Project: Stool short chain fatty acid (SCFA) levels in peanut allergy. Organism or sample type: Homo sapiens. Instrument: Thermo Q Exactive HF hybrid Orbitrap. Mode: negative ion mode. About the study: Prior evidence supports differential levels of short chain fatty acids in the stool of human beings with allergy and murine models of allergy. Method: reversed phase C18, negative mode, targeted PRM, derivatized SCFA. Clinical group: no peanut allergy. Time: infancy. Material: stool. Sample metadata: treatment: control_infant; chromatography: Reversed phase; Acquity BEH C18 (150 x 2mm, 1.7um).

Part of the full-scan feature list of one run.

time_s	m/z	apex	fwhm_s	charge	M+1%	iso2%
496	207.8781	5.5e3	6	-	-	-
496	283.9544	4.9e3	1	-	-	-
496	199.8992	9.3e3	2	-	-	-
496	339.9113	9.1e3	2	-	-	-
496	228.9636	6.6e3	51	-	-	-
496	377.8445	5.7e3	2	-	-	-
496	360.9749	5.6e3	5	-	-	-
496	177.9517	5.2e3	9	-	-	-
496	445.1124	1.7e4	2	-	-	-
496	246.9654	1.4e4	55	-	-	-
496	298.1569	6.4e3	24	-	-	-
497	363.8892	5.9e3	2	-	-	-
497	294.9154	5.7e3	6	-	-	-
497	443.8320	5.3e3	3	-	-	-
497	160.9148	4.8e3	3	-	-	-
497	182.9211	1.1e4	6	-	-	-
497	265.8514	1.1e4	59	-	-	-
497	272.9446	6.2e3	58	-	-	-
498	339.9106	7.8e3	3	-	-	-
498	199.8986	7.6e3	2	-	-	-
498	184.9182	4.9e3	5	-	-	-
498	385.2065	5.9e3	2	-	-	-
498	393.0827	8.6e3	3	-	-	-
498	365.8899	7.4e3	7	-	-	-
498	196.0248	6.6e3	37	-	-	-
498	160.8414	6.2e3	14	-	-	-
498	210.9297	5.1e3	1	-	-	-
498	326.8550	6.4e3	5	-	-	-
498	227.9667	5.4e3	4	-	-	-
498	292.8709	4.8e3	4	-	-	-
499	228.1605	2.3e4	5	-	-	-
499	264.9349	1.7e4	60	-	-	-
499	292.9872	1.2e4	59	-	-	-
499	168.0297	9.1e3	22	-	-	-
499	339.9126	8.9e3	2	-	-	-
499	187.8732	7.0e3	58	-	-	-
499	227.0925	6.6e3	42	-	-	-
499	441.8936	5.2e3	2	-	-	-
499	413.8900	1.2e4	60	-	-	-
499	299.0269	1.0e4	3	-	-	-
